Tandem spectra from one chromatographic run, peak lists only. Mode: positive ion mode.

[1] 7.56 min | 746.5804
85.104   97
87.047   56
89.062   479
113.136   66
117.094   60
127.151   60
131.073   50
133.089   999
134.093   82
161.123   41
177.116   507
183.216   215
221.144   126
227.242   65
265.172   46
271.270   79
315.297   102
445.243   120
547.346   74
729.552   216
730.558   76
746.581   361

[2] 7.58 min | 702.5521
71.089   57
85.104   102
87.047   50
89.063   534
99.119   47
113.135   70
117.095   65
127.151   67
133.090   999
134.092   57
175.102   41
177.117   469
178.120   46
183.216   188
221.143   112
265.174   56
271.271   55
315.296   59
503.317   94
685.526   190
686.531   73
702.552   283

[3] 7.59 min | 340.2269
105.036   834
119.005   56
161.069   82
163.033   70
163.081   440
181.043   153
183.077   71
189.048   84
205.097   84
207.060   234
227.112   143
233.077   233
249.125   93
251.086   274
277.102   319
280.272   61
295.114   59
298.284   62
318.213   139
318.715   68
321.131   125
340.228   999

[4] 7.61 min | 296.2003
100.994   64
119.005   59
137.015   79
139.054   77
145.021   131
148.061   73
161.068   325
163.031   315
181.044   273
183.082   328
189.048   174
205.097   283
207.059   724
215.024   56
225.071   222
233.075   315
251.087   592
274.190   114
275.195   72
277.102   359
278.108   54
296.200   999

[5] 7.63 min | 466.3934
71.088   160
85.104   203
89.062   999
90.064   51
99.120   43
127.155   32
133.089   817
134.095   74
147.120   30
149.066   36
162.984   35
177.116   286
180.994   81
183.216   51
195.127   46
239.150   60
283.180   95
301.291   30
431.255   54
431.325   31
463.318   67

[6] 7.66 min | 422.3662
71.089   120
85.104   120
89.062   638
90.067   34
133.089   428
134.988   82
151.099   58
152.999   394
162.983   428
163.989   33
177.117   76
179.005   35
180.994   999
181.998   68
199.005   177
237.058   77
239.152   82
255.069   38
387.228   40

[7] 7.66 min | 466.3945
71.089   92
85.104   130
89.062   999
90.065   42
107.053   52
127.150   37
133.089   876
134.091   58
135.122   39
177.118   301
178.120   64
180.991   41
195.127   72
221.144   40
239.154   80
283.182   137
389.272   59
431.255   101
463.324   48
464.226   41

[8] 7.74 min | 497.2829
89.062   121
105.036   23
111.120   22
133.088   141
147.118   22
177.118   41
215.030   21
246.982   22
261.118   41
283.179   69
303.195   29
367.145   31
367.209   27
395.219   42
423.205   31
441.217   130
442.229   35
443.343   32
479.402   21
495.347   24
497.283   999

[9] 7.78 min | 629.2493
85.103   19
89.062   68
97.104   19
105.037   21
133.089   130
163.081   36
177.117   72
189.023   22
221.144   29
261.117   281
262.119   38
287.094   21
337.114   82
338.112   33
409.135   279
410.141   87
415.262   44
507.210   105
508.215   45
611.485   23
627.465   30
629.249   999

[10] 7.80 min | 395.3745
81.072   246
89.062   207
91.057   128
95.088   238
105.073   227
107.088   232
109.104   177
119.088   150
131.090   297
133.104   473
135.119   149
145.105   770
146.108   138
147.120   535
157.105   225
159.120   999
161.136   253
173.137   347
185.137   142
199.152   133
213.167   201
395.375   691

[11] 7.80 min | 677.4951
89.063   7
133.090   16
337.111   101
338.114   24
365.144   227
366.150   33
395.375   11
631.399   10
675.437   9
677.496   999

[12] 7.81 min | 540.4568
71.088   87
85.103   181
89.062   330
102.093   102
123.115   112
133.089   999
145.104   76
177.117   334
283.180   118
283.267   229
327.211   215
340.327   564
341.328   180
366.345   83
523.432   248
525.381   86
537.346   82
537.381   90
538.392   91

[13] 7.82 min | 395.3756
81.073   284
89.061   180
91.057   163
95.088   371
105.072   296
107.088   361
109.105   182
117.072   243
119.088   234
131.089   315
133.104   491
135.120   201
145.104   938
147.121   559
157.105   320
159.121   999
160.123   160
161.136   254
173.137   315
199.151   178
213.167   173
395.377   639

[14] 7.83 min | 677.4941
337.112   142
338.113   18
365.144   274
366.147   50
675.447   13
677.495   999

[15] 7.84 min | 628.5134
85.103   74
89.061   473
90.064   50
127.152   111
131.074   55
133.089   999
141.165   79
177.116   482
197.231   169
221.143   107
241.258   48
261.114   125
285.285   63
329.312   98
337.111   69
409.133   166
415.260   209
416.269   62
611.482   259
612.492   75
625.044   93
628.513   207

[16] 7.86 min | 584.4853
71.089   50
85.103   84
89.062   440
113.135   110
117.092   49
127.151   73
133.089   999
134.093   75
141.167   53
177.115   436
178.119   60
197.232   74
221.148   54
283.183   62
285.281   48
327.213   80
329.317   49
371.231   167
558.027   93
567.456   201
568.460   49
584.489   121

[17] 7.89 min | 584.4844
85.103   128
89.062   842
117.094   104
133.089   999
141.166   142
155.181   86
177.115   613
221.145   205
265.178   94
282.281   114
285.284   150
327.199   105
329.309   106
371.233   220
372.239   85
476.000   128
558.026   221
567.460   209
568.461   88
582.383   111
584.488   177

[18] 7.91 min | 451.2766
83.088   41
85.103   51
89.063   80
133.089   207
135.121   36
149.138   38
229.165   31
239.155   113
395.213   103
396.215   34
449.338   60
451.275   999

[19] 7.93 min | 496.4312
89.062   760
133.089   999
177.113   211
439.848   158
477.348   231
478.352   156
493.325   287

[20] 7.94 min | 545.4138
117.094   24
233.082   15
337.111   92
389.260   20
505.301   15
543.389   14
545.414   999

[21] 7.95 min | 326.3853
184.209   31
186.225   219
187.231   23
326.385   999

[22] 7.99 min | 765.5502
133.088   13
177.116   11
184.076   10
337.107   21
449.311   165
450.314   47
451.276   29
452.283   11
762.561   11
763.503   14
765.549   999

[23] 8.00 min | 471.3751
97.103   36
109.102   39
113.025   45
135.086   39
159.120   46
169.093   42
171.104   34
212.956   40
381.320   38
419.343   34
428.335   34
437.349   154
455.362   35
469.352   48
471.373   999

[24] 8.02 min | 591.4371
411.371   999
412.373   333
413.376   52
429.383   34
589.440   182

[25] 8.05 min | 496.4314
89.060   41
111.122   50
133.089   151
165.093   41
177.113   72
193.128   43
283.184   108
383.140   62
439.207   126
440.205   39
493.338   999
494.340   601

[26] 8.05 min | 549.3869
115.077   19
233.081   14
337.110   68
338.110   22
546.412   67
546.497   15
547.374   140
549.387   999

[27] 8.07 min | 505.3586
101.064   26
199.101   18
337.164   17
377.201   16
502.387   103
503.339   35
503.398   23
505.357   999

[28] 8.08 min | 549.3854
115.079   30
163.076   19
233.081   20
337.113   88
338.113   26
495.281   18
545.413   29
546.335   24
546.415   469
546.487   28
547.373   141
547.421   163
549.387   999

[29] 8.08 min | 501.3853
165.094   50
289.258   31
315.184   44
499.319   35
499.383   67
501.386   999

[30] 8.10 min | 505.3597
337.169   34
501.391   28
502.303   26
502.390   812
503.393   317
505.360   999

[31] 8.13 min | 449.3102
89.063   135
133.091   110
177.115   50
239.151   60
446.330   35
447.310   60
449.310   999

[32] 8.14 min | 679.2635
184.078   38
337.112   501
338.113   75
365.142   999
366.145   211
367.148   37
676.461   34
677.245   43
677.491   100

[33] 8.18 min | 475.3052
147.120   47
251.051   829
252.055   100
307.116   999
308.119   195
309.123   32
325.128   30
363.179   867
364.182   178
419.243   85
420.244   33
475.307   30

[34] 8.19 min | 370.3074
324.331   152
368.432   471
370.306   999

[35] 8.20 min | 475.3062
147.120   37
251.051   941
252.054   82
307.114   999
308.117   178
363.179   904
364.183   205
419.242   93
420.247   34

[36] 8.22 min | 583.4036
97.103   31
99.085   28
111.081   33
117.095   64
153.000   31
177.130   28
235.004   55
244.986   51
263.000   82
263.998   57
267.168   32
317.174   31
389.260   34
447.301   35
558.026   58
580.406   29
580.896   38
581.409   64
583.403   999

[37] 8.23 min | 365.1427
105.036   48
243.105   85
365.142   999

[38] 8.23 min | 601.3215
159.021   11
177.032   18
179.071   117
213.033   12
259.040   118
260.043   14
315.103   321
316.106   44
371.133   12
427.193   11
443.188   29
445.203   14
471.183   90
472.187   16
499.253   91
500.254   23
501.268   45
527.248   134
528.251   41
545.259   149
546.261   30
601.323   999

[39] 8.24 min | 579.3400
152.997   67
162.982   70
180.993   449
199.004   93
216.994   77
219.009   77
235.005   338
237.056   93
244.989   207
263.000   999
264.004   88
281.010   40
291.070   35
319.064   157
337.073   33
375.128   52
393.138   51
449.203   63

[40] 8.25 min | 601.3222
177.033   33
179.072   141
180.074   15
197.083   16
213.034   14
259.039   183
315.102   409
316.106   51
371.130   17
427.193   22
443.189   41
445.204   17
471.184   117
472.188   24
499.252   120
500.253   33
501.267   49
527.247   164
528.252   44
545.259   164
546.262   47
601.322   999

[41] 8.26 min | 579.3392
152.998   64
162.983   73
180.993   456
199.004   99
216.994   78
219.010   84
235.005   357
237.057   87
244.989   219
263.000   999
264.004   91
281.011   37
291.068   40
319.064   132
375.127   48
393.138   46
449.202   67

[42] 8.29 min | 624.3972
477.996   39
540.015   101
558.026   39
622.040   999

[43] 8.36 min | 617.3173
179.071   134
259.039   100
269.140   299
275.034   93
315.103   273
331.095   72
331.958   103
351.967   74
389.173   100
393.977   180
413.980   143
415.980   138
455.995   185
457.989   77
476.004   219
477.997   350
540.014   961
543.244   71
558.026   303
561.251   86
562.256   63
617.316   999

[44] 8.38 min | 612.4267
99.011   39
117.093   33
155.072   34
173.082   26
175.137   22
179.073   26
180.990   74
233.179   22
259.040   26
269.140   53
283.271   66
315.104   43
333.113   34
389.178   34
409.122   22
447.301   34
465.189   29
609.347   51
609.410   36
610.349   40
610.429   41
612.424   999

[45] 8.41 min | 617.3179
179.071   73
259.041   120
269.140   194
275.034   88
289.947   75
315.102   296
331.099   76
331.958   116
351.963   87
389.176   125
393.978   188
413.983   122
415.980   118
455.993   229
475.999   186
477.996   380
540.015   999
543.242   89
558.026   394
561.248   104
615.448   83
617.315   869

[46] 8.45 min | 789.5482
133.089   14
184.078   189
185.076   18
309.285   39
310.290   60
311.290   30
337.108   59
365.147   21
475.332   56
476.324   16
551.326   37
603.545   16
786.614   18
787.514   24
789.545   999

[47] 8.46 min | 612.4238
117.093   48
233.176   28
282.285   40
310.314   31
317.178   62
337.112   44
389.259   26
447.306   42
459.282   28
505.340   32
609.359   65
609.423   36
610.419   41
612.425   999

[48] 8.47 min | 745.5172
149.061   7
184.076   98
185.081   8
309.283   23
310.285   29
311.293   14
337.114   8
365.144   11
742.959   8
743.513   20
745.519   999

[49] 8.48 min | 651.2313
309.282   107
337.110   999
338.113   171

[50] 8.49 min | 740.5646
133.089   72
184.076   186
309.284   999
310.288   175
337.115   70
365.148   53
723.555   55
737.477   77
740.556   79

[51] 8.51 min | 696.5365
89.062   46
133.087   85
309.284   999
310.287   217
311.297   54
693.469   81
694.467   71
696.541   41

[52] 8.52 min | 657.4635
167.109   6
227.132   7
309.280   11
310.287   26
311.296   10
337.115   10
338.116   9
339.116   6
375.201   5
654.450   7
655.439   11
655.931   5
657.466   999

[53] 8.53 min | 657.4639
309.285   31
310.286   16
311.289   20
337.112   31
655.462   18
657.465   999

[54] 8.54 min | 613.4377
309.283   8
310.286   8
311.293   6
317.179   28
425.345   6
427.365   12
604.122   6
610.425   5
611.336   6
611.419   137
611.841   8
611.918   94
613.438   999

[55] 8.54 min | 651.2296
309.285   126
337.110   999
338.114   193
339.114   34

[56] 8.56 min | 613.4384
123.117   20
282.289   21
317.177   55
610.362   28
610.449   23
611.416   359
611.917   214
613.439   999

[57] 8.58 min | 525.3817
201.170   16
204.187   17
211.101   16
217.163   15
337.113   17
507.426   36
522.543   17
522.601   54
523.303   16
523.366   138
523.607   31
525.382   999

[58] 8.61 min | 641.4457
99.082   12
117.094   26
157.125   15
175.136   22
227.131   18
297.284   38
305.161   19
325.207   25
331.210   16
337.112   37
371.250   12
389.257   20
429.290   15
447.299   23
505.345   15
563.383   23
621.424   27
622.444   12
638.429   14
639.364   12
639.436   20
641.446   999

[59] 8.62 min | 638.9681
99.083   271
117.094   999
157.105   271
157.126   284
175.135   307
186.127   320
233.181   275
255.163   199
283.269   307
297.281   311
313.201   243
325.206   419
331.217   377
337.109   574
389.258   506
390.260   207
447.304   398
505.338   203
621.429   347
635.455   366
636.435   286
637.402   360

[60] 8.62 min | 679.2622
337.110   553
338.114   83
365.141   999
366.146   232
677.461   82

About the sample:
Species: Homo sapiens
MS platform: maXis
Preparation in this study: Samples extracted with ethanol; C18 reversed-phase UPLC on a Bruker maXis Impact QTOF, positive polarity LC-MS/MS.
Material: oral cavity swab
Clinical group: healthy late preterm infant
Method: C18 RP-UPLC maXis Impact positive mode
Repository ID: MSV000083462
